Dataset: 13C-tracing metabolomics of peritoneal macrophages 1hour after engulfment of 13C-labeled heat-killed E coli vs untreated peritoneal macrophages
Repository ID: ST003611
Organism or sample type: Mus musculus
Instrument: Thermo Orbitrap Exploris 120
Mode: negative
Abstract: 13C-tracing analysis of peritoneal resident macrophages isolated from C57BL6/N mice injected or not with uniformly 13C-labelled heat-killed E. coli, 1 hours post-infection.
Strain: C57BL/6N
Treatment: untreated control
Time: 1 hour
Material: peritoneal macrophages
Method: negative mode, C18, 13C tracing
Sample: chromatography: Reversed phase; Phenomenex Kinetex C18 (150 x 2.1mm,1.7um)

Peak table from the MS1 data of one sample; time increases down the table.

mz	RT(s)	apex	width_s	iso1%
700.925	40	2.3e5	3	-
712.935	40	2.2e5	2	-
749.943	40	2.1e5	2	-
570.941	40	1.9e5	2	-
942.940	40	1.8e5	2	-
462.938	40	1.3e5	1	-
476.957	40	1.2e5	4	-
693.918	40	1.2e5	2	-
166.994	41	9.7e5	6	-
524.996	41	7.8e5	3	13
614.958	41	4.0e5	2	-
524.939	41	3.5e5	4	-
754.973	41	3.4e5	2	-
576.952	41	3.3e5	3	-
778.935	41	3.3e5	2	-
635.963	41	3.2e5	3	-
524.968	41	3.2e5	3	-
504.971	41	2.9e5	3	-
647.943	41	2.9e5	2	-
428.977	41	2.9e5	5	-
666.943	41	2.8e5	4	-
553.960	41	2.7e5	2	-
667.940	41	2.6e5	2	-
139.038	41	2.6e5	3	-
458.967	41	2.3e5	3	-
900.930	41	2.3e5	2	-
412.946	41	2.2e5	5	-
708.942	41	2.1e5	2	-
658.955	41	2.0e5	3	-
255.107	41	1.8e5	2	-
696.959	41	1.6e5	1	-
578.928	41	1.5e5	3	-
624.932	41	1.4e5	6	-
146.035	41	1.3e5	9	-
706.934	41	1.2e5	3	-
548.957	41	9.0e5	5	-
630.960	41	8.4e5	3	17
278.986	41	6.4e5	5	-
638.947	41	5.6e5	4	-
493.994	41	5.4e5	4	-
606.942	41	4.5e5	3	50
611.943	41	3.3e5	3	-
688.945	41	3.1e5	2	-
630.903	41	3.0e5	3	-
606.999	41	2.9e5	3	-
494.949	41	2.8e5	4	-
346.974	41	2.7e5	4	-
884.899	41	2.6e5	3	-
630.932	41	2.5e5	3	-
818.928	41	2.1e5	3	-
924.892	41	1.7e5	2	-
640.936	41	1.6e5	3	-
566.923	41	1.5e5	2	-
582.981	41	1.2e5	2	-
227.101	41	1.1e5	3	-
764.919	41	1.1e5	2	-
516.952	41	9.0e5	5	23
614.929	41	5.3e5	4	16
75.009	41	3.7e5	8	-
577.949	41	3.5e5	3	-
662.909	41	3.0e5	5	-
618.951	41	3.0e5	4	-
802.896	41	2.6e5	3	-
408.969	41	2.5e5	3	-
610.935	41	2.4e5	2	-
794.909	41	2.3e5	3	-
810.883	41	2.2e5	4	-
736.925	41	2.2e5	3	-
369.980	41	2.0e5	5	-
842.888	41	1.8e5	3	-
619.930	41	1.7e5	3	-
589.930	41	1.6e5	3	-
582.922	41	1.2e5	4	-
741.927	41	1.2e5	1	-
521.924	41	1.2e5	2	-
705.925	41	1.0e5	4	-
696.932	41	5.1e5	3	18
182.013	41	4.3e5	6	-
622.916	41	3.8e5	5	46
744.912	41	3.4e5	4	32
565.940	41	3.1e5	3	41
536.948	41	3.0e5	3	-
569.934	41	2.5e5	3	-
626.938	41	2.4e5	3	-
585.937	41	2.4e5	3	-
712.906	41	2.2e5	3	-
564.931	41	2.2e5	2	-
760.886	41	1.9e5	4	-
616.945	41	1.9e5	4	-
548.929	41	1.8e5	3	-
593.924	41	1.4e5	3	-
618.922	41	1.4e5	3	-
558.932	41	1.4e5	2	-
180.088	41	1.3e5	4	-
376.964	41	1.3e5	3	-
556.916	41	1.2e5	4	-
114.025	41	1.2e5	3	-
596.937	41	1.2e5	3	-
592.926	41	9.8e4	2	-
654.921	42	2.8e5	5	-
533.986	42	2.7e5	5	-
720.894	42	2.7e5	2	-
659.924	42	2.5e5	3	-
528.932	42	2.4e5	2	-
728.881	42	2.2e5	5	-
68.014	42	1.9e5	1	-
601.911	42	1.8e5	2	-
597.917	42	1.8e5	2	-
97.041	42	1.7e5	2	-
682.916	42	1.6e5	4	-
361.993	42	1.5e5	4	-
784.847	42	1.4e5	3	-
670.895	42	1.4e5	2	-
86.025	42	1.1e5	2	-
687.907	42	9.1e4	1	-
314.969	42	7.9e5	4	-
466.954	42	7.3e5	5	-
556.944	42	5.6e5	5	-
572.918	42	3.7e5	5	32
584.939	42	3.2e5	5	-
638.890	42	2.9e5	4	-
502.936	42	2.9e5	5	-
548.900	42	2.3e5	3	-
678.882	42	2.2e5	4	-
330.943	42	1.9e5	6	-
686.870	42	1.9e5	3	-
608.900	42	1.7e5	3	-
510.980	42	1.6e5	4	-
690.903	42	1.5e5	3	-
577.921	42	1.5e5	3	-
427.965	42	1.3e5	4	-
248.985	42	1.1e5	3	-
126.965	42	9.6e5	3	-
84.991	42	7.4e5	6	-
532.926	42	4.9e5	4	-
142.996	42	3.9e5	5	-
646.877	42	2.6e5	4	-
744.854	42	2.1e5	3	-
534.942	42	2.1e5	5	-
142.999	42	2.0e5	2	-
93.021	42	1.8e5	57	-
460.926	42	1.5e5	3	-
536.919	42	1.4e5	3	-
135.043	42	1.3e5	68	-
736.867	42	1.2e5	3	-
611.914	42	1.2e5	2	-
568.896	42	1.2e5	2	-
233.030	42	1.1e5	2	-
215.033	42	9.4e4	1	-
540.913	43	4.6e5	3	-
436.964	43	4.4e5	6	-
94.981	43	4.0e5	3	-
196.983	43	2.6e5	5	-
142.975	43	2.1e5	5	-
596.879	43	2.0e5	3	-
173.104	43	1.8e5	7	-
304.940	43	1.8e5	5	-
600.913	43	1.8e5	4	-
111.009	43	1.4e5	4	-
560.909	43	1.2e5	2	-
183.014	43	9.3e4	3	-
384.951	43	7.6e5	4	-
244.963	43	4.6e5	4	-
450.923	43	4.5e5	4	-
354.961	43	4.3e5	4	-
226.996	43	3.6e5	2	-
556.887	43	3.3e5	3	-
490.915	43	3.3e5	4	-
326.966	43	2.8e5	4	-
580.905	43	2.7e5	4	48
482.871	43	2.3e5	3	-
208.986	43	2.3e5	2	-
514.876	43	2.0e5	3	-
268.924	43	2.0e5	3	-
452.938	43	2.0e5	4	-
670.839	43	1.8e5	2	-
158.989	43	1.6e5	5	-
370.935	43	1.6e5	4	-
482.928	43	1.6e5	4	-
702.843	43	1.5e5	3	-
620.840	43	1.4e5	3	-
159.939	43	1.4e5	1	-
466.896	43	1.4e5	3	-
264.953	43	1.3e5	4	-
686.812	43	1.3e5	2	-
710.831	43	1.2e5	3	-
850.818	43	1.2e5	2	-
588.892	43	1.2e5	2	-
506.889	43	1.1e5	2	-
792.777	43	9.1e4	2	-
601.882	43	8.8e4	3	-
232.966	43	8.0e5	5	-
302.948	43	7.3e5	4	-
474.941	43	7.2e5	4	-
160.936	43	5.2e5	2	-
272.958	43	3.9e5	4	-
564.874	43	3.0e5	3	-
420.933	43	2.6e5	4	-
248.939	43	2.1e5	4	-
580.848	43	2.0e5	3	-
